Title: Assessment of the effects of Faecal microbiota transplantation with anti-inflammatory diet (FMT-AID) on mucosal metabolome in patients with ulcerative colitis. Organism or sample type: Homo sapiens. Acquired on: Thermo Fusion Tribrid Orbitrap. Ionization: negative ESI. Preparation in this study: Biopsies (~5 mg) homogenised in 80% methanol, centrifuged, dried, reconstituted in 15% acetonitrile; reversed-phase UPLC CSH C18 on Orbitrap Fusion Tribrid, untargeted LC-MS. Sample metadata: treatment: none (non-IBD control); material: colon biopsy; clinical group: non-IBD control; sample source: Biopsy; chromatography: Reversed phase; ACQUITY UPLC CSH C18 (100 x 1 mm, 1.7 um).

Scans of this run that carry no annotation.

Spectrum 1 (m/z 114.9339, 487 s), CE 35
52.3833 : 15 | 57.1620 : 13 | 63.9527 : 17 | 66.8352 : 14 | 97.5972 : 13 |
97.9310 : 100 | 114.9338 : 79

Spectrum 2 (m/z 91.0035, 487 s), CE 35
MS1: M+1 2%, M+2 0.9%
50.5444 : 90 | 53.9957 : 97 | 70.9049 : 100

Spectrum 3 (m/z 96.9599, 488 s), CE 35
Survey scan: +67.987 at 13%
51.8466 : 1 | 56.8663 : 2 | 58.7003 : 1 | 60.7763 : 1 | 66.4301 : 1 |
78.9587 : 28 | 79.9570 : 47 | 92.2405 : 1 | 96.9598 : 100

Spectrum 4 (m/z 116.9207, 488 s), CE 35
73.0293 : 5 | 99.9255 : 100 | 100.9256 : 3

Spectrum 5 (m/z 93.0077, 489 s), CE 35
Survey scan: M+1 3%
53.1340 : 100 | 54.9355 : 94 | 61.3056 : 80 | 62.8635 : 87 | 63.5458 : 90 |
65.6172 : 93 | 67.3108 : 98 | 67.7641 : 92 | 68.3724 : 83 | 76.4649 : 88 |
86.7296 : 88

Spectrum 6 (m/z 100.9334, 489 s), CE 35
59.0849 : 25 | 63.0608 : 19 | 68.0884 : 18 | 83.9308 : 28 | 100.9332 : 100

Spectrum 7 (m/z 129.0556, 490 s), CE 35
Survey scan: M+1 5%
61.9881 : 9 | 85.0294 : 5 | 95.8855 : 5 | 97.9311 : 7 | 98.9388 : 100 |
108.1202 : 5 | 129.0559 : 5

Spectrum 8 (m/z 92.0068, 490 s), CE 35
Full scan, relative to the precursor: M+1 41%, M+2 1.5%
52.9236 : 90 | 56.8228 : 88 | 60.1697 : 94 | 90.4624 : 100

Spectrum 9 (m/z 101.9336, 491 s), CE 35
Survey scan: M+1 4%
50.3093 : 84 | 51.4020 : 89 | 52.2765 : 100 | 54.5343 : 90 | 65.9716 : 87 |
70.1950 : 96 | 79.5396 : 93 | 88.4640 : 85 | 90.0571 : 92

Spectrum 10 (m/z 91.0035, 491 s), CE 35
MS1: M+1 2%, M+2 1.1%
51.7956 : 94 | 52.7428 : 100 | 63.9431 : 89 | 71.6919 : 91 | 74.3618 : 79 |
84.8072 : 98 | 85.9893 : 91

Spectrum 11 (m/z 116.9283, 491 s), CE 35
73.0291 : 5 | 99.9255 : 100 | 100.9256 : 3 | 116.9282 : 80

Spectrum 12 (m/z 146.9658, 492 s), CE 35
59.0135 : 2 | 61.9880 : 100 | 102.9318 : 5 | 113.9782 : 3 | 131.9610 : 2

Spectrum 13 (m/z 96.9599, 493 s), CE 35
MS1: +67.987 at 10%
53.1701 : 1 | 54.2376 : 2 | 61.5501 : 1 | 78.9587 : 27 | 79.9570 : 49 |
96.9598 : 100

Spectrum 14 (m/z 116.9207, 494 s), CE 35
73.0292 : 5 | 99.9255 : 100 | 100.9257 : 3

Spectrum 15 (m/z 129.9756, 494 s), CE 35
61.9881 : 100 | 88.0402 : 5 | 98.9389 : 4 | 100.9331 : 10

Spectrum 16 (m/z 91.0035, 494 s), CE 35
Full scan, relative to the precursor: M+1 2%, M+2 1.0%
53.9747 : 100 | 56.4745 : 81 | 74.6255 : 85

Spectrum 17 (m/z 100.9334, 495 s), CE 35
50.3343 : 20 | 50.7486 : 19 | 53.7625 : 18 | 61.7942 : 19 | 62.1385 : 20 |
64.6887 : 21 | 68.7391 : 20 | 72.2251 : 21 | 83.9305 : 42 | 100.9333 : 100

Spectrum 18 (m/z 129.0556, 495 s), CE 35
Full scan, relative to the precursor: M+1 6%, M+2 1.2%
61.9881 : 11 | 83.0359 : 5 | 85.0291 : 9 | 97.9311 : 9 | 98.9388 : 100 |
112.0913 : 5

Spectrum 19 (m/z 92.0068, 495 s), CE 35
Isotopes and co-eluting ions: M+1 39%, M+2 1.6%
51.8638 : 98 | 54.4460 : 87 | 62.9046 : 86 | 66.5791 : 86 | 67.5831 : 83 |
74.9873 : 78 | 78.6629 : 80 | 79.5566 : 100

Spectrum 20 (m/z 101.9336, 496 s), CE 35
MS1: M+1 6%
50.2893 : 64 | 51.8041 : 68 | 59.2435 : 71 | 67.5970 : 74 | 67.8879 : 100 |
78.8280 : 72 | 90.3958 : 65 | 91.1165 : 71

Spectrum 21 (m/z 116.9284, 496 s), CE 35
73.0291 : 5 | 99.9255 : 100 | 100.9257 : 3 | 116.9282 : 81

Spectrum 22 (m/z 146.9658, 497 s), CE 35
61.9880 : 100 | 63.0665 : 2 | 74.8814 : 3 | 102.9317 : 6 | 127.1429 : 3

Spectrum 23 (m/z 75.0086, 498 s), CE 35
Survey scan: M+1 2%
52.2312 : 14 | 55.5651 : 14 | 59.2103 : 15 | 60.3345 : 12 | 61.0059 : 15 |
70.2433 : 13 | 75.0085 : 100

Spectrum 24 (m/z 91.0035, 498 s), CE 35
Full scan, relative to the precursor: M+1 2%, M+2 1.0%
56.7025 : 96 | 69.5082 : 100 | 69.9432 : 96 | 78.3911 : 85

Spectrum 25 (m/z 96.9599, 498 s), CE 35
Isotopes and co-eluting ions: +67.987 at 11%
52.9998 : 1 | 70.0730 : 1 | 78.9587 : 26 | 79.9570 : 44 | 96.9598 : 100

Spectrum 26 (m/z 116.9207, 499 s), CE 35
71.0500 : 2 | 73.0292 : 4 | 99.9255 : 100 | 100.9258 : 4

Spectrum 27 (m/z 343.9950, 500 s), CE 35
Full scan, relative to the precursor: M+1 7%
59.0135 : 43 | 71.0138 : 59 | 86.0350 : 36 | 101.0243 : 59 | 149.9672 : 43 |
149.9751 : 58 | 149.9834 : 84 | 149.9919 : 78 | 149.9995 : 69 | 200.9733 : 68 |
202.8976 : 39 | 203.9591 : 50 | 211.9143 : 36 | 212.0254 : 58 | 256.0152 : 100 |
300.0053 : 70 | 318.0129 : 39 | 343.9949 : 80

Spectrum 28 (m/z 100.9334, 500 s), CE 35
58.7325 : 21 | 83.9306 : 47 | 84.5557 : 22 | 89.3491 : 24 | 100.9333 : 100

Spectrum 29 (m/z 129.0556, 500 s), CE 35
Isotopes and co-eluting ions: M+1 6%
61.9881 : 11 | 85.0291 : 5 | 97.9312 : 7 | 98.9389 : 100

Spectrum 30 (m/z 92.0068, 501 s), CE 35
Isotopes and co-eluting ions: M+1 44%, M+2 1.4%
51.4202 : 81 | 55.2826 : 100 | 58.9216 : 76 | 59.1982 : 93 | 60.3501 : 83 |
62.7095 : 83 | 82.9255 : 82

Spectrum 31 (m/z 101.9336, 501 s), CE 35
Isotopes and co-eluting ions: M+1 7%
50.1434 : 93 | 54.4772 : 90 | 67.6916 : 99 | 70.7781 : 100 | 74.4028 : 79

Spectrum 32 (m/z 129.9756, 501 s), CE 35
61.9880 : 100 | 88.0401 : 7 | 98.9389 : 3 | 100.9333 : 11

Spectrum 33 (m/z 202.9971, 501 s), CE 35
52.0286 : 20 | 66.9395 : 22 | 79.9572 : 29 | 83.0303 : 20 | 107.0377 : 32 |
156.9556 : 24 | 170.9993 : 100

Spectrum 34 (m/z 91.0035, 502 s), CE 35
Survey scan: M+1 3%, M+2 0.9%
50.9115 : 100 | 57.3871 : 92 | 82.3482 : 93 | 84.2251 : 95

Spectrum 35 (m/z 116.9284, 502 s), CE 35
73.0292 : 5 | 99.9255 : 100 | 100.9257 : 4 | 116.9282 : 78

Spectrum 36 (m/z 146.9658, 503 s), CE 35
61.9880 : 100 | 71.6333 : 2 | 82.6909 : 2 | 102.9318 : 4 | 110.1139 : 2 |
138.7236 : 2

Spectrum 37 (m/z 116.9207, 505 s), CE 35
73.0292 : 4 | 99.9255 : 100 | 100.9257 : 3

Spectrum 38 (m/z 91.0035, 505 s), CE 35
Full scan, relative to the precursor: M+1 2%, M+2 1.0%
51.6409 : 97 | 54.0077 : 89 | 60.0400 : 100 | 81.6267 : 93

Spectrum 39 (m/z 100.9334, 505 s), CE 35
53.2641 : 22 | 57.6849 : 15 | 62.6723 : 19 | 64.4611 : 20 | 73.2212 : 18 |
78.6019 : 20 | 83.9306 : 42 | 96.3340 : 15 | 100.9333 : 100

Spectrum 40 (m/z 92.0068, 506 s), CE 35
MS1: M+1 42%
55.4047 : 100 | 61.2482 : 83 | 68.7579 : 96 | 76.3065 : 84

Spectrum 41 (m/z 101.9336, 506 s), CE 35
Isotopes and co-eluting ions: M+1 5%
62.8359 : 88 | 72.8970 : 84 | 78.1809 : 100 | 87.7729 : 84 | 89.3387 : 87 |
96.8522 : 95 | 99.5564 : 100

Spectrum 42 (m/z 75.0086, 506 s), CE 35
50.7033 : 14 | 52.0290 : 15 | 55.2689 : 16 | 61.3732 : 14 | 64.6005 : 16 |
64.7298 : 14 | 65.8886 : 16 | 67.5700 : 15 | 75.0085 : 100

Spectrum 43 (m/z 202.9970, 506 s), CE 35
52.9346 : 17 | 67.9481 : 16 | 69.9107 : 18 | 79.9571 : 16 | 102.9736 : 15 |
107.0375 : 27 | 132.8504 : 18 | 142.0301 : 19 | 166.9799 : 17 | 170.9991 : 100 |
171.1024 : 84 | 198.1440 : 18 | 201.1197 : 15

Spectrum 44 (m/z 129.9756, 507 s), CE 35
61.9880 : 100 | 88.0401 : 4 | 98.9389 : 3 | 100.9334 : 10

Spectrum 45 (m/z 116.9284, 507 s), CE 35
73.0292 : 3 | 99.9255 : 100 | 100.9257 : 4 | 116.9282 : 87

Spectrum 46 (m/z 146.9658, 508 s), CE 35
61.9880 : 100 | 94.0443 : 2 | 102.9318 : 4

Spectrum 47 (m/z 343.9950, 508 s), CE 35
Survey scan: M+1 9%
59.0136 : 46 | 72.9522 : 34 | 77.8898 : 37 | 86.1023 : 36 | 131.8244 : 36 |
203.9602 : 43 | 212.0256 : 46 | 256.0157 : 77 | 283.8180 : 36 | 288.2947 : 39 |
300.0057 : 75 | 343.9943 : 100

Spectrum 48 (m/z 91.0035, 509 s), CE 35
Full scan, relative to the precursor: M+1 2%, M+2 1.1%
56.1780 : 81 | 61.1300 : 100 | 61.4054 : 78 | 66.8132 : 86 | 66.8484 : 100 |
66.9249 : 91 | 78.7027 : 80 | 86.2805 : 87 | 88.7303 : 85

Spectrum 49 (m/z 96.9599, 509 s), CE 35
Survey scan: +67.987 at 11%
54.2767 : 2 | 78.9587 : 32 | 79.9570 : 49 | 93.5873 : 2 | 96.9598 : 100

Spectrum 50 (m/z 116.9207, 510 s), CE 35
73.0292 : 5 | 99.9255 : 100 | 100.9256 : 4

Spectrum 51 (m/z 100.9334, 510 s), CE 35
73.9786 : 14 | 74.0582 : 13 | 83.9306 : 34 | 100.9332 : 100

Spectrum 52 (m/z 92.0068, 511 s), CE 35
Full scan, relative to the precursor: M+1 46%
56.1457 : 79 | 58.3406 : 79 | 61.8505 : 76 | 63.2379 : 93 | 73.9117 : 83 |
77.4589 : 98 | 77.4909 : 100 | 79.5811 : 77 | 84.2237 : 80 | 86.0842 : 86

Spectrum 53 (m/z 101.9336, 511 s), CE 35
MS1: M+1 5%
50.8089 : 87 | 51.5281 : 98 | 70.5357 : 100 | 70.8597 : 88 | 75.4959 : 87 |
92.6317 : 89 | 93.5190 : 93

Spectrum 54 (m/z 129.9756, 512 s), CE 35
61.9880 : 100 | 88.0402 : 4 | 100.9333 : 9

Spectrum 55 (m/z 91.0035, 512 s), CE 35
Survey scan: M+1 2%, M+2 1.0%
54.1784 : 91 | 54.2689 : 85 | 60.6776 : 100

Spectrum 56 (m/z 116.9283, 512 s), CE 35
73.0292 : 5 | 99.9255 : 100 | 100.9257 : 5 | 116.9282 : 84

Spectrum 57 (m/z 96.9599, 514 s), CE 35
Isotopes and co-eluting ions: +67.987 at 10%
76.6778 : 2 | 78.9587 : 34 | 79.9570 : 52 | 87.1638 : 2 | 96.9598 : 100

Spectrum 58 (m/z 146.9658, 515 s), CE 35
55.0286 : 2 | 61.9880 : 100 | 100.9687 : 2 | 102.9318 : 5

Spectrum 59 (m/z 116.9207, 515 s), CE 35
73.0291 : 4 | 99.9255 : 100 | 100.9255 : 4

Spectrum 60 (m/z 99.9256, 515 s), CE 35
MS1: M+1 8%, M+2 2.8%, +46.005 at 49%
86.0781 : 85 | 97.0508 : 79 | 99.9256 : 100

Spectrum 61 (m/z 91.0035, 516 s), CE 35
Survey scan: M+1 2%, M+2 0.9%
54.1611 : 90 | 60.9660 : 100 | 79.2760 : 79

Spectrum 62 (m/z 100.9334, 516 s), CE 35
56.9945 : 23 | 82.9646 : 28 | 83.9306 : 56 | 100.9333 : 100

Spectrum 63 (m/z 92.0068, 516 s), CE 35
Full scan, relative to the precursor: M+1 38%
68.3165 : 100 | 72.3370 : 87 | 72.7733 : 88 | 73.1035 : 87 | 90.4696 : 83

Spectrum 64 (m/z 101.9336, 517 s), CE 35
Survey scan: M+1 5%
51.2554 : 86 | 55.3086 : 97 | 59.2075 : 85 | 59.2514 : 96 | 61.8296 : 81 |
72.6313 : 93 | 77.8245 : 100 | 78.5141 : 86

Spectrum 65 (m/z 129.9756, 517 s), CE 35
61.9880 : 100 | 88.0401 : 4 | 98.9387 : 3 | 100.9333 : 7

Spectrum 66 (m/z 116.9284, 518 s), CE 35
73.0291 : 4 | 99.9255 : 100 | 100.9256 : 4 | 116.9282 : 79

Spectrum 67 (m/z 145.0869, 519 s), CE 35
83.9306 : 4 | 99.0812 : 3 | 99.9255 : 11 | 100.9333 : 100 | 101.9336 : 3 |
115.9204 : 3 | 116.9282 : 4

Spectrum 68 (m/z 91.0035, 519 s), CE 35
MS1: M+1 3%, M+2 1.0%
50.9763 : 98 | 52.9927 : 85 | 53.8537 : 83 | 56.1353 : 91 | 73.3935 : 100 |
74.8355 : 91 | 77.4263 : 94

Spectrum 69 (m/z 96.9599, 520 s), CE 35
58.9563 : 2 | 78.9587 : 27 | 79.9570 : 45 | 96.9598 : 100

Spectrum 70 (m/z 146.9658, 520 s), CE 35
53.0089 : 2 | 61.9880 : 100 | 102.9319 : 7 | 102.9376 : 2

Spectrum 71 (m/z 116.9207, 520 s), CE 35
73.0292 : 4 | 99.9255 : 100 | 100.9257 : 3

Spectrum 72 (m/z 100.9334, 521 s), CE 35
53.9145 : 18 | 83.9306 : 56 | 100.9333 : 100

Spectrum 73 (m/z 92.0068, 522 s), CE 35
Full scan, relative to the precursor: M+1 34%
55.1877 : 83 | 63.6808 : 100 | 65.0648 : 82 | 67.9890 : 84 | 68.1824 : 94 |
73.5209 : 96 | 78.2370 : 77

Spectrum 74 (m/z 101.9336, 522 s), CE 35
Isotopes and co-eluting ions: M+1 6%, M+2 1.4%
58.8600 : 85 | 64.7418 : 90 | 73.4166 : 86 | 87.9143 : 100
